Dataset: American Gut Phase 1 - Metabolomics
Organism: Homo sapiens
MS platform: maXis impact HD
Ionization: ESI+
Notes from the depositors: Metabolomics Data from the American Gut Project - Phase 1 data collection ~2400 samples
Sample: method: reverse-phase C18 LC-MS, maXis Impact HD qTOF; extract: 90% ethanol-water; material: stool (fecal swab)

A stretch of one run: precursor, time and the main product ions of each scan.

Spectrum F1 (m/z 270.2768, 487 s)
	270.280: 999
	223.033: 91
	100.995: 80
	83.086: 75
	84.081: 70
	97.102: 63
	95.084: 59
	112.121: 54
	99.116: 37

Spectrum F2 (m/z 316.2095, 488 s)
	316.208: 999
	311.294: 131
	183.075: 128
	233.073: 80
	189.043: 57
	207.055: 50
	277.093: 46
	312.301: 45
	95.084: 24
	88.077: 24

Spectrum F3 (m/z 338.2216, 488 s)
	338.225: 999
	311.293: 281
	205.091: 138
	207.059: 90
	277.095: 90
	181.039: 66
	251.083: 64
	233.076: 54
	312.293: 52
	174.070: 47

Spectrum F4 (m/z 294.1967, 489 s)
	294.195: 999
	161.064: 513
	163.029: 160
	277.096: 110
	195.142: 101
	207.046: 74
	245.111: 74
	139.152: 68
	151.076: 62
	97.064: 56

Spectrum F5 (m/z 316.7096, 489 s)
	316.709: 999
	183.077: 519
	207.054: 300
	311.295: 226
	163.026: 212
	174.071: 198
	277.097: 127
	251.077: 113
	85.102: 106
	139.050: 85

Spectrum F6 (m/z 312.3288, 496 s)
	312.327: 999
	109.100: 98
	139.107: 95
	81.073: 85
	270.282: 82
	310.233: 80
	271.282: 74
	95.086: 66
	117.069: 64
	310.316: 64

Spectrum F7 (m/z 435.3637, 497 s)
	98.984: 999
	311.296: 283
	312.295: 98
	267.173: 62
	374.816: 50
	197.977: 41
	125.133: 34
	198.012: 34
	325.292: 34
	413.132: 34

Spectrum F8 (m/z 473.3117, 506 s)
	361.193: 999
	417.255: 575
	305.129: 403
	362.191: 336
	249.068: 321
	471.328: 294
	98.982: 119
	418.262: 109
	147.117: 104
	470.384: 95

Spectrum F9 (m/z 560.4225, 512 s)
	557.436: 999
	558.441: 432
	175.132: 127
	117.091: 113
	173.153: 90
	115.111: 71
	233.178: 68
	86.059: 47
	557.358: 45
	349.267: 39

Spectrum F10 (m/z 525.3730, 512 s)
	525.380: 999
	345.350: 161
	522.603: 144
	435.282: 105
	312.297: 88
	165.089: 84
	117.090: 77
	121.101: 77
	137.127: 77
	268.261: 77

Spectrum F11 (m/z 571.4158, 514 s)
	569.405: 999
	571.409: 111
	214.153: 100
	173.153: 83
	115.112: 82
	275.107: 76
	569.318: 71
	231.195: 69
	117.090: 61
	81.068: 51

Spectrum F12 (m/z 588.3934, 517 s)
	227.201: 999
	585.429: 385
	588.386: 306
	586.418: 165
	228.207: 112
	586.048: 109
	585.897: 95
	199.167: 87
	175.132: 69
	87.045: 54

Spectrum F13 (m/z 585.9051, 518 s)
	227.201: 999
	255.235: 276
	133.084: 219
	95.083: 178
	228.200: 138
	465.382: 134
	117.091: 121
	199.170: 109
	582.406: 105
	81.068: 102

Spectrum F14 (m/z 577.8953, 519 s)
	227.201: 999
	339.324: 304
	117.092: 183
	340.328: 166
	117.058: 163
	228.205: 150
	89.059: 102
	280.269: 91
	339.293: 91
	115.076: 82

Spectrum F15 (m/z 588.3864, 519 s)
	588.385: 999
	227.202: 794
	586.404: 250
	117.090: 190
	585.912: 179
	585.877: 118
	199.166: 102
	585.394: 91
	175.132: 88
	228.205: 85

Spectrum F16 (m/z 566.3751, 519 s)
	566.372: 999
	227.201: 942
	563.365: 366
	228.205: 230
	564.380: 222
	282.280: 217
	233.173: 180
	310.310: 171
	283.269: 143
	563.880: 123

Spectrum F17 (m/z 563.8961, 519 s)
	227.202: 999
	228.206: 163
	561.320: 150
	310.311: 108
	282.276: 100
	563.896: 83
	233.181: 69
	495.251: 69
	562.328: 67
	311.293: 59

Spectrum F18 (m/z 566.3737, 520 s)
	566.373: 999
	227.202: 926
	563.866: 253
	563.362: 199
	228.204: 177
	204.150: 90
	310.304: 79
	275.164: 75
	255.228: 74
	87.045: 71

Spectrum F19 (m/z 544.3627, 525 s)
	544.358: 999
	541.348: 450
	227.198: 344
	542.357: 334
	233.071: 191
	541.848: 177
	133.086: 157
	171.141: 143
	434.780: 140
	283.282: 136

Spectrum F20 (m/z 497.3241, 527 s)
	497.324: 999
	98.984: 400
	227.201: 216
	228.207: 129
	251.077: 111
	435.367: 96
	233.067: 86
	163.028: 82
	353.214: 69
	89.061: 68

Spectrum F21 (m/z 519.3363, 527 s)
	519.341: 999
	517.374: 243
	517.337: 233
	133.089: 230
	209.101: 165
	461.362: 162
	90.068: 149
	428.750: 142
	267.149: 138
	273.155: 138

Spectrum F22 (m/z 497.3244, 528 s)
	497.325: 999
	98.984: 533
	265.157: 167
	227.201: 146
	435.360: 121
	387.254: 103
	267.174: 100
	494.555: 97
	495.563: 72
	315.159: 68

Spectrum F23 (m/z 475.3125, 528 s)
	98.984: 999
	475.314: 620
	227.200: 210
	267.169: 136
	435.361: 117
	277.089: 89
	152.059: 81
	233.065: 68
	228.203: 66
	472.332: 66

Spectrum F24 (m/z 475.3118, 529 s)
	98.984: 999
	475.313: 753
	435.363: 230
	267.172: 144
	227.203: 96
	473.268: 56
	321.120: 51
	234.074: 41
	265.154: 41
	233.067: 40

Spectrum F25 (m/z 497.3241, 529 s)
	98.985: 999
	497.324: 887
	457.344: 234
	435.357: 175
	267.172: 127
	227.203: 97
	139.053: 90
	87.043: 89
	174.075: 70
	277.097: 68

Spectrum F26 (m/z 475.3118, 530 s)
	98.984: 999
	475.311: 589
	267.169: 165
	435.357: 162
	116.993: 111
	265.160: 80
	473.352: 79
	227.201: 72
	163.028: 67
	277.098: 62

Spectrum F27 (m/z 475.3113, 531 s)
	98.984: 999
	475.310: 461
	267.169: 156
	435.359: 122
	227.203: 95
	436.367: 62
	174.070: 41
	472.342: 40
	233.070: 33
	473.341: 33

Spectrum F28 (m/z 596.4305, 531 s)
	310.309: 999
	117.091: 940
	117.053: 431
	233.174: 426
	87.046: 420
	593.593: 402
	86.059: 343
	175.097: 319
	175.133: 301
	206.146: 296

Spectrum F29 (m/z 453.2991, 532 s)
	453.297: 999
	227.201: 149
	98.986: 138
	207.055: 106
	152.061: 86
	243.144: 84
	233.069: 70
	265.155: 67
	267.172: 53
	303.112: 52

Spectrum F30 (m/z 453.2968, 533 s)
	453.299: 999
	265.158: 175
	227.202: 147
	287.170: 139
	98.983: 123
	321.128: 115
	451.216: 92
	174.074: 86
	233.068: 82
	436.315: 82

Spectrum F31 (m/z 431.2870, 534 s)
	98.984: 999
	431.284: 135
	227.203: 67
	267.162: 42
	180.189: 41
	116.994: 39
	191.177: 32

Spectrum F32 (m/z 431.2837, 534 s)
	98.984: 999
	431.287: 263
	116.995: 53

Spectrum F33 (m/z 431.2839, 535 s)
	98.985: 999
	431.284: 457
	227.201: 61
	116.995: 58
	207.055: 42
	267.175: 40
	233.069: 33

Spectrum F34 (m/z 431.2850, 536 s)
	98.985: 999
	431.285: 719
	227.205: 84
	233.067: 49
	174.073: 44
	116.994: 44
	265.155: 35
	429.275: 33
	189.042: 33
	251.078: 33

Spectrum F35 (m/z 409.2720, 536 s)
	409.271: 999
	227.201: 155
	265.158: 129
	207.053: 115
	152.056: 84
	251.079: 69
	341.921: 64
	277.093: 63
	189.043: 61
	322.112: 60

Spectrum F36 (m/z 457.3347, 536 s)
	457.340: 999
	364.770: 105
	454.301: 89
	449.162: 73
	120.966: 70
	289.130: 70
	245.136: 62
	395.738: 62
	455.402: 59
	375.233: 57

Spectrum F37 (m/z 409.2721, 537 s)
	409.271: 999
	227.201: 153
	251.079: 75
	277.097: 67
	321.118: 62
	265.154: 53
	98.985: 50
	287.167: 47
	318.688: 47
	152.059: 45

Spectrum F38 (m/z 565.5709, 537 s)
	282.281: 999
	565.569: 509
	310.321: 354
	299.302: 265
	117.090: 178
	562.326: 168
	281.297: 156
	186.130: 153
	283.283: 121
	563.344: 119

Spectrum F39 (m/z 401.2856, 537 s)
	299.162: 999
	399.240: 418
	101.096: 376
	199.076: 231
	399.307: 225
	300.159: 167
	317.031: 135
	393.196: 129
	140.065: 109
	393.770: 100

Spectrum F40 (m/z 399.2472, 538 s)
	299.165: 999
	199.069: 798
	399.252: 474
	101.094: 156
	131.066: 150
	308.236: 114
	145.078: 97
	123.867: 94
	283.812: 94
	392.742: 94

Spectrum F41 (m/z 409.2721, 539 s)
	409.274: 999
	227.202: 151
	265.157: 66
	207.050: 44
	233.074: 44
	365.150: 42
	347.128: 38
	228.202: 35
	277.097: 30
	252.098: 28

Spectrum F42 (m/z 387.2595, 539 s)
	387.258: 999
	365.147: 225
	341.203: 215
	227.201: 170
	385.257: 147
	385.299: 119
	385.340: 112
	233.070: 94
	339.368: 89
	278.065: 85

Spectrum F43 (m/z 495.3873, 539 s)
	98.985: 999
	267.173: 241
	435.362: 196
	457.350: 83
	268.180: 65
	436.365: 65
	267.140: 57
	493.239: 54
	116.991: 50
	459.408: 45

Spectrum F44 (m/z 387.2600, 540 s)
	387.259: 999
	227.201: 730
	365.148: 372
	207.054: 243
	277.099: 194
	296.177: 188
	189.043: 181
	145.018: 178
	321.127: 171
	371.228: 155

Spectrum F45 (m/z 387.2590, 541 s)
	387.257: 999
	227.200: 344
	365.145: 174
	385.255: 156
	228.205: 121
	321.126: 81
	296.172: 78
	177.113: 73
	384.377: 69
	240.231: 58

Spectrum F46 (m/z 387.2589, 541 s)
	387.259: 999
	365.149: 314
	255.244: 120
	87.045: 118
	287.167: 105
	233.070: 100
	251.085: 94
	277.098: 89
	274.164: 76
	366.156: 76

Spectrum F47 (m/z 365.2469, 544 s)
	365.246: 999
	233.072: 215
	321.124: 211
	207.058: 172
	161.067: 123
	311.276: 120
	227.207: 113
	283.257: 107
	251.093: 92
	174.071: 89

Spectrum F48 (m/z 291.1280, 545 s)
	291.128: 999
	262.086: 138
	148.962: 132
	243.259: 107
	129.104: 94
	222.016: 88
	226.865: 85
	261.081: 75
	108.012: 66
	289.124: 63

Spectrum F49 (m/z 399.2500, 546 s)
	299.162: 999
	399.253: 887
	199.074: 704
	101.099: 311
	143.010: 136
	252.111: 100
	171.136: 90
	83.087: 83
	300.159: 83
	186.069: 77

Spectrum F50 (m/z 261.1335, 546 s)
	261.131: 999
	180.960: 126
	146.084: 103
	208.078: 84
	207.219: 77
	204.073: 71
	219.090: 71
	241.851: 71
	206.082: 58

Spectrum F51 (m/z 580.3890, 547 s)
	580.387: 999
	255.231: 523
	227.196: 321
	578.388: 222
	577.380: 208
	175.134: 153
	215.143: 128
	256.238: 126
	578.871: 122
	170.163: 108

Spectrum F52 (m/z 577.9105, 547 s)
	575.417: 999
	117.091: 680
	227.202: 585
	575.379: 581
	175.133: 478
	81.032: 394
	244.164: 370
	233.178: 362
	324.287: 346
	255.232: 338

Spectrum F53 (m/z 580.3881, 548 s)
	580.385: 999
	577.381: 268
	117.091: 166
	577.881: 159
	578.423: 158
	255.232: 151
	227.195: 105
	559.479: 80
	175.135: 76
	152.059: 72

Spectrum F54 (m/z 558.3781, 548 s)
	124.087: 999
	555.369: 425
	87.045: 284
	555.870: 268
	227.202: 259
	558.382: 255
	555.446: 246
	556.376: 224
	309.185: 151
	234.109: 145

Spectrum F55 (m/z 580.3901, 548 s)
	580.391: 999
	117.090: 290
	255.230: 236
	578.408: 198
	577.383: 175
	97.103: 147
	577.891: 96
	447.822: 93
	227.191: 92
	186.118: 84

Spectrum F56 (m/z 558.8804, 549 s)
	558.876: 999
	124.085: 677
	227.199: 300
	555.866: 300
	556.372: 237
	255.231: 164
	87.044: 142
	557.368: 134
	98.097: 106
	203.132: 104

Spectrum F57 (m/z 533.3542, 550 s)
	533.351: 999
	531.392: 583
	282.277: 414
	531.349: 381
	233.068: 199
	198.910: 140
	531.281: 132
	311.295: 122
	235.820: 120
	281.293: 115

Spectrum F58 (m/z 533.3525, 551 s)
	533.355: 999
	531.388: 759
	531.334: 304
	255.232: 293
	282.280: 262
	227.199: 209
	89.059: 156
	265.167: 145
	513.492: 126
	207.050: 123

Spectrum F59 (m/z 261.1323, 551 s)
	261.131: 999
	227.156: 63
	206.085: 59
	259.276: 44

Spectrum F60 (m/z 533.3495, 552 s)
	531.388: 999
	282.278: 339
	531.317: 333
	87.043: 172
	379.284: 147
	445.297: 133
	255.229: 119
	193.163: 107
	265.154: 107
	413.265: 107
